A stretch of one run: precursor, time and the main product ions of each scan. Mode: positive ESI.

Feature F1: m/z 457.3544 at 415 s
111.053	8
115.038	13
120.091	8
123.052	10
177.067	11
203.934	9
213.120	9
230.032	8
247.225	8
263.239	9
354.328	7
373.031	8
394.245	8
400.284	8
409.165	8
433.660	10
441.359	9
457.353	100

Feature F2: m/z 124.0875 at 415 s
115.964	6
124.087	100

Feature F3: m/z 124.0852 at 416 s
102.973	5
124.087	100

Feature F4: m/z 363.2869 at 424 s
75.039	2
87.042	3
141.017	2
156.078	3
159.067	3
164.151	2
191.129	4
263.722	3
266.840	2
277.035	4
291.271	2
318.204	2
336.004	2
357.238	2
361.196	2
361.260	4
361.362	6
363.286	100

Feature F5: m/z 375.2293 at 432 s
95.079	4
113.134	4
180.041	7
193.050	5
238.087	6
255.231	5
265.254	5
270.320	5
299.186	4
306.304	4
313.253	5
321.271	6
322.216	7
328.238	5
332.280	4
355.262	5
373.274	6
375.229	100

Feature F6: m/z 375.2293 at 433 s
121.065	12
128.102	9
147.119	8
159.112	6
170.096	8
182.113	19
256.077	10
258.110	6
271.046	6
277.197	6
283.269	6
316.137	8
330.180	11
333.118	7
333.837	9
356.270	9
357.303	6
375.231	100

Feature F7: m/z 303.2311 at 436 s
93.073	11
99.080	12
104.010	7
107.071	8
109.098	10
113.132	10
135.120	6
147.111	11
161.128	13
163.143	8
193.121	13
205.128	10
215.150	9
233.880	11
259.133	7
260.110	7
292.742	9
303.235	100

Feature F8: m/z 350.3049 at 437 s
122.104	6
133.090	6
264.275	8
323.189	6
331.328	5
343.218	5
347.338	4
348.343	15
350.302	100

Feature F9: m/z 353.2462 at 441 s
84.082	11
118.084	8
123.928	7
125.081	5
146.102	6
184.072	6
191.077	5
258.111	8
264.267	7
311.186	9
320.844	6
324.299	10
331.296	12
335.044	10
351.222	14
353.245	100

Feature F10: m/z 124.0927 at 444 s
107.059	81
108.062	100
110.060	67

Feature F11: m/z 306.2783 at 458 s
81.064	6
145.099	5
160.088	5
177.086	4
183.186	8
194.106	4
207.119	7
210.144	5
218.063	6
262.160	4
265.122	5
267.043	4
285.048	8
289.258	7
303.752	4
303.969	4
304.300	7
306.279	100

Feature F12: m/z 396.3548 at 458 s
83.088	3
86.097	60
87.097	4
132.101	100
133.107	9
156.025	3
247.243	4
299.165	4
327.229	11
337.166	4
351.340	6
353.292	6
394.275	4
394.308	10
394.343	4
396.353	18

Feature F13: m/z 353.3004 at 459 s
83.087	3
90.065	5
95.011	3
133.104	3
148.074	4
163.145	3
233.059	3
265.144	6
269.086	3
280.133	3
307.267	3
331.297	11
335.130	5
351.184	3
351.225	5
351.251	9
351.291	12
353.302	100

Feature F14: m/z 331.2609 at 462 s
75.043	7
76.029	5
80.948	5
99.083	11
137.131	7
149.063	13
162.917	6
227.124	5
239.147	4
240.271	6
256.236	4
289.058	7
309.883	5
315.306	4
316.248	4
326.917	7
329.163	28
331.259	100

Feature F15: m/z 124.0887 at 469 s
116.971	2
124.087	100

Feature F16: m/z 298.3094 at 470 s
102.091	7
116.110	5
183.136	3
184.890	4
186.092	4
198.086	7
224.040	3
237.059	4
256.231	3
256.260	10
257.149	4
257.277	13
298.308	100

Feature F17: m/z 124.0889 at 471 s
84.047	2
107.060	3
116.976	3
121.074	2
124.086	100

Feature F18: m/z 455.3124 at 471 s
84.081	8
150.096	8
173.054	8
174.057	8
213.140	8
255.112	9
264.274	9
285.276	10
314.265	8
338.210	12
363.179	8
412.184	11
417.210	8
417.333	9
436.422	11
453.332	11
453.741	9
455.316	100

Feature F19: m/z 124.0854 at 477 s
83.061	1
84.062	1
107.059	1
120.902	2
124.086	100

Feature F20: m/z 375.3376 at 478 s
90.975	16
137.061	11
138.057	15
138.078	8
139.088	10
176.030	7
184.884	6
243.846	5
260.890	7
306.889	5
336.195	7
359.349	6
375.337	100

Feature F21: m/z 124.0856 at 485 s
83.060	3
109.997	1
116.972	3
124.086	100

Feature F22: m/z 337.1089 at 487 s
101.097	3
198.827	3
199.132	3
205.115	3
248.083	3
256.263	5
278.141	3
280.899	2
298.236	2
298.311	46
299.306	3
308.900	7
317.207	2
317.294	4
335.105	4
335.214	3
335.298	3
337.106	100

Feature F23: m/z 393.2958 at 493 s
109.099	6
110.102	5
113.127	5
149.023	100
150.023	11
151.025	6
167.038	12
181.048	8
201.017	5
203.023	9
226.947	6
279.165	9
280.158	8
298.236	5
333.233	6
390.393	5
391.336	7
393.293	60

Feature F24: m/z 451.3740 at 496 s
125.026	8
138.129	18
166.120	8
176.082	5
184.134	52
184.888	7
268.282	12
270.317	54
280.904	7
291.138	7
387.835	11
406.856	6
408.412	10
409.420	8
436.419	100
437.409	12
449.252	7
451.373	23

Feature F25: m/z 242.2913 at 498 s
85.105	81
133.100	53
172.090	51
175.946	43
184.889	100
185.166	81
188.116	43
214.185	45

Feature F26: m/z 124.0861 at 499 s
83.061	1
124.086	100

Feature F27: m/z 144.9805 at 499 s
117.977	3
121.965	100
131.963	11
133.957	6
144.983	26

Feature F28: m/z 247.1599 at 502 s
107.962	7
109.855	5
124.087	100
135.971	8
151.009	7
189.111	6
207.134	6

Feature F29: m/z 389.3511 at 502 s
82.946	5
113.132	5
121.098	5
138.082	6
150.026	6
158.965	6
165.137	6
184.887	7
235.193	6
306.254	5
321.863	5
354.986	7
369.152	5
372.136	5
387.205	7
387.235	13
387.297	6
389.355	100

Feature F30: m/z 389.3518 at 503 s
124.115	5
137.072	6
139.085	10
164.093	6
193.104	6
220.887	7
251.168	6
275.920	7
296.337	6
319.239	6
334.206	5
341.195	5
344.784	6
353.327	6
361.358	8
371.293	6
387.200	9
389.354	100

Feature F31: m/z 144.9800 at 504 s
104.041	4
111.019	6
118.086	4
119.974	4
120.007	4
121.941	6
121.966	100
131.963	14
144.981	17

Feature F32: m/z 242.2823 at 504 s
85.101	7
97.097	6
99.119	6
125.062	6
191.907	11
201.001	8
242.283	100

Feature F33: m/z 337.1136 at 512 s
83.050	100
103.044	60
111.115	53
140.983	57
163.120	87
184.082	77
213.112	63
248.128	70
256.254	73
261.153	83
267.096	77
277.180	97
289.263	53
298.284	57

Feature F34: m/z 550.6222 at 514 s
173.077	15
207.178	23
255.055	13
264.246	15
282.277	16
284.811	21
289.197	13
295.228	35
298.348	100
326.979	13
330.218	13
416.956	20
493.997	17
533.293	26
534.471	17
542.801	15
547.434	34
548.399	23

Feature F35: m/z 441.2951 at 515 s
83.083	7
91.042	6
115.076	8
132.991	8
178.878	6
184.891	14
195.058	7
197.194	6
201.038	8
280.828	7
289.199	9
311.157	7
361.172	11
381.237	11
384.310	7
439.140	11
439.229	12
441.295	100

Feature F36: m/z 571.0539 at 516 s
87.045	15
115.077	12
135.004	13
184.970	14
185.127	12
244.169	11
263.203	12
311.299	21
318.276	17
371.242	21
372.967	14
418.200	15
444.379	20
505.217	14
550.496	18
555.447	14
568.573	24
571.059	100

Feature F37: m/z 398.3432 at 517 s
85.029	4
121.098	3
159.118	4
160.916	3
179.103	3
184.076	5
184.890	7
190.914	5
206.898	4
212.094	3
245.155	4
284.812	4
302.825	4
308.297	4
337.129	3
352.813	4
396.356	5
398.342	100

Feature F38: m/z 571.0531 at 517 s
143.081	6
176.137	6
177.111	6
184.891	8
249.159	8
313.205	6
318.249	6
339.921	6
371.239	8
433.371	6
444.395	19
445.383	8
532.960	6
546.779	9
554.382	6
554.533	10
569.301	9
571.051	100

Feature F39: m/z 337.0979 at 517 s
81.032	100
111.083	58
114.090	52
124.084	76
136.116	64
152.010	100
163.150	100
178.077	55
186.861	94
191.181	79
197.059	55
253.180	61
335.222	91

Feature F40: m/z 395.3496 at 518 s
90.973	4
157.123	6
168.035	5
182.889	7
188.893	5
237.099	6
250.060	9
254.972	5
281.795	5
283.163	4
284.798	6
349.106	6
373.217	4
379.294	5
393.148	5
393.201	7
393.299	10
395.349	100

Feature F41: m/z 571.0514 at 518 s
105.029	8
117.090	11
168.968	8
184.891	8
189.169	8
216.134	8
244.169	8
248.161	8
302.277	8
325.219	11
348.788	8
429.801	8
434.973	8
444.385	33
509.563	7
568.572	15
569.380	15
571.052	100

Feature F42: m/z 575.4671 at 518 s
99.080	5
117.093	5
187.027	5
198.927	9
209.177	6
245.221	5
279.256	6
295.186	5
295.228	7
296.221	7
316.912	6
321.247	8
346.785	8
420.764	5
573.355	12
573.445	17
573.490	51
575.466	100

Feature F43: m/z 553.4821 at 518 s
81.029	4
97.100	5
121.099	5
133.114	4
153.131	4
197.154	5
207.174	4
225.179	4
245.227	5
255.163	4
255.226	4
263.240	15
298.347	7
550.465	6
550.627	100
550.704	4
551.483	4
551.634	57

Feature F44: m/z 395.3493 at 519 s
90.978	6
130.064	6
149.137	7
155.010	5
158.960	9
163.106	7
184.887	5
205.080	5
215.083	5
226.953	4
243.099	9
282.843	5
337.035	7
376.189	7
393.218	5
393.294	10
393.336	4
395.350	100

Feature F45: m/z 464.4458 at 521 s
90.977	9
95.081	8
149.020	9
184.877	6
185.178	6
226.946	14
236.236	34
237.238	14
252.268	25
254.248	21
264.270	100
265.267	26
282.283	13
283.284	16
331.171	6
333.965	7
446.430	7
464.451	66

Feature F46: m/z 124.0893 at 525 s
83.061	2
84.055	1
100.935	1
124.086	100

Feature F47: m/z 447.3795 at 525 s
107.968	8
139.075	9
164.064	7
170.157	12
175.033	8
189.125	9
226.156	7
242.842	8
278.829	10
335.155	8
399.232	8
404.363	7
417.415	7
428.400	7
445.241	17
445.316	10
445.348	7
447.383	100

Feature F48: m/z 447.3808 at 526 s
98.103	6
120.079	9
122.025	5
140.971	5
168.039	6
173.090	5
183.040	5
281.140	6
341.195	5
386.761	7
428.282	8
429.996	6
444.340	6
445.239	28
445.325	7
445.364	7
445.446	5
447.378	100

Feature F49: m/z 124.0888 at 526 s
83.060	1
107.061	1
124.087	100

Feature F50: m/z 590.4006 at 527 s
90.977	7
115.077	6
166.118	5
215.146	18
236.236	6
264.268	13
273.193	11
299.138	6
310.307	6
322.207	6
331.208	7
388.866	8
517.861	6
549.317	6
587.408	6
587.546	100
588.552	50
590.404	93

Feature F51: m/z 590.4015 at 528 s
117.088	6
186.124	6
264.266	3
267.164	3
301.155	4
343.163	4
414.931	3
587.414	5
587.550	100
588.072	3
588.439	5
588.550	58
590.401	95

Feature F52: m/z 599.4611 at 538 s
115.077	3
117.089	10
234.186	3
250.111	3
265.272	4
299.197	5
302.210	5
317.209	49
318.205	5
327.228	11
328.233	5
345.238	24
346.240	5
360.248	4
578.573	4
581.417	3
597.440	6
599.466	100

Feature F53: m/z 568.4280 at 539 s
205.160	13
271.222	6
281.297	11
282.280	99
283.283	23
299.307	17
309.326	28
310.312	73
311.314	26
313.274	7
327.335	23
328.338	6
336.246	10
488.371	12
565.506	9
565.567	100
566.570	49
568.429	11

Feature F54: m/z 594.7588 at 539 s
117.091	23
137.102	12
175.130	17
184.887	10
224.235	13
236.238	100
237.236	13
252.266	11
264.263	45
310.311	12
312.320	12
317.212	19
317.253	11
345.233	10
558.567	10
576.514	12
576.568	98
577.586	32

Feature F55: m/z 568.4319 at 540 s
281.298	17
282.215	8
282.279	86
283.281	17
299.199	8
299.246	5
299.305	28
309.328	10
310.310	82
311.283	5
311.313	17
327.349	5
328.340	8
489.383	12
499.375	22
565.497	6
565.566	100
566.571	50

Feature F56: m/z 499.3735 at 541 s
142.006	4
146.007	5
217.116	7
218.120	5
236.132	4
245.146	7
247.219	4
252.270	11
284.811	11
299.194	24
300.197	5
301.203	4
303.805	5
327.235	5
337.160	5
418.963	4
497.822	5
499.375	100

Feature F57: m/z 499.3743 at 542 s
158.952	3
190.901	4
194.059	4
206.919	3
217.117	5
226.951	3
245.146	16
252.881	4
270.286	4
299.197	29
300.194	6
327.225	5
458.512	3
479.468	3
480.476	4
497.262	3
497.314	3
499.376	100

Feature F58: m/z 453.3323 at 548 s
90.977	14
138.135	6
141.166	6
183.175	6
187.036	42
188.035	12
231.211	6
235.133	6
267.123	6
270.312	8
284.787	8
284.814	22
295.133	7
390.778	8
415.249	7
424.180	7
436.411	11
453.337	100

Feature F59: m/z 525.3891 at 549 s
142.928	4
190.906	4
191.899	4
217.935	4
245.149	32
246.155	7
250.252	4
270.319	4
314.126	5
325.213	48
326.204	5
357.158	5
486.996	4
522.321	4
522.594	37
523.496	4
523.594	17
525.391	100

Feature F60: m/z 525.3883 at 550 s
190.898	5
192.904	2
208.918	2
245.077	2
245.149	20
245.234	4
246.155	2
311.188	2
325.211	40
325.365	2
326.215	12
501.317	2
522.554	3
522.600	7
522.876	2
523.532	3
523.599	8
525.390	100

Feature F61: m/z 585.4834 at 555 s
191.039	3
247.827	4
264.269	20
265.273	4
281.245	4
282.275	6
283.271	7
307.257	5
313.270	5
568.521	9
569.511	10
569.562	3
582.310	3
582.369	8
582.872	7
583.394	7
583.498	4
585.483	100

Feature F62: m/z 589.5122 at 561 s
121.100	4
305.247	5
311.294	8
333.279	5
586.487	17
587.499	100
587.544	33
589.513	33

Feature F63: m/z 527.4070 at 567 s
236.234	4
245.152	33
246.152	4
250.107	4
250.253	26
251.252	6
268.266	6
269.273	4
327.224	44
328.226	7
401.808	4
484.276	4
486.973	6
506.495	16
508.494	4
525.234	5
525.363	4
527.405	100

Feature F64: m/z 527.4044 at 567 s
238.257	8
239.257	6
245.098	4
245.148	19
250.254	51
251.256	14
263.161	4
264.272	9
268.262	7
269.268	4
327.227	57
328.231	13
489.486	4
506.495	28
507.496	13
508.504	6
525.359	5
527.404	100

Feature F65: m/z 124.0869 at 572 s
83.061	1
124.087	100

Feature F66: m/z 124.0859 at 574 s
83.065	1
84.056	1
124.087	100

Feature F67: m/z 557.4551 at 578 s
95.090	1
266.279	2
273.179	3
274.180	2
279.229	1
284.294	1
307.255	1
325.208	2
326.216	2
327.218	3
538.520	4
539.523	3
554.363	3
554.428	11
555.263	1
555.358	1
555.429	7
557.453	100

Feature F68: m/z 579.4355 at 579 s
179.179	1
205.049	1
298.335	2
299.195	34
300.194	3
301.199	2
301.223	2
307.259	2
325.211	34
326.217	8
327.221	4
537.473	2
576.409	2
576.456	3
576.499	3
577.296	2
577.501	2
579.434	100

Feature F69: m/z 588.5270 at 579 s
189.006	7
252.267	19
264.268	100
265.274	11
273.181	8
282.280	12
294.958	7
331.259	13
332.277	15
354.086	8
363.094	8
553.412	11
554.425	14
570.530	54
571.512	10
585.479	46
586.473	13
586.526	9

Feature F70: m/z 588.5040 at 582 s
165.149	2
187.003	2
203.182	2
223.187	3
245.227	4
311.181	2
331.258	17
332.264	3
448.686	2
456.978	2
521.238	2
528.601	2
571.516	2
585.344	2
585.481	19
585.558	3
586.484	2
588.505	100

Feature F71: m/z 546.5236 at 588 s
249.218	12
250.252	13
252.262	19
253.274	12
262.255	24
263.274	14
264.269	90
265.274	28
266.270	14
282.279	41
282.311	20
296.331	14
298.344	53
321.142	15
335.232	13
394.393	12
543.471	17
546.530	100

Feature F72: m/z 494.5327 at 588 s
87.046	10
89.050	6
123.118	5
133.101	6
144.138	6
158.962	10
190.972	6
242.253	6
251.260	6
270.307	6
276.170	6
313.193	7
336.392	9
345.205	6
373.155	6
437.182	5
492.336	8
494.528	100

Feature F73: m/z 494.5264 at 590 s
90.975	7
118.138	6
158.964	11
167.063	5
177.088	9
213.124	4
229.224	5
270.318	7
307.147	5
324.359	5
325.838	7
371.223	5
379.246	4
379.909	4
421.216	6
431.274	5
491.389	7
494.528	100

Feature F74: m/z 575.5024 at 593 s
182.086	5
226.958	11
234.028	6
301.198	5
323.207	6
357.997	5
361.913	8
369.052	6
386.967	8
396.971	6
405.352	8
572.477	5
572.517	6
573.230	6
573.377	7
573.415	6
573.449	6
575.499	100

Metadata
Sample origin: Homo sapiens
Instrument: impact
Sample: material: feces; extract: ethanol-water (9:1); time: day 2; method: C18 reverse phase, ESI positive, Maxis Impact HD; clinical group: healthy
Title: Malawi Legume Study
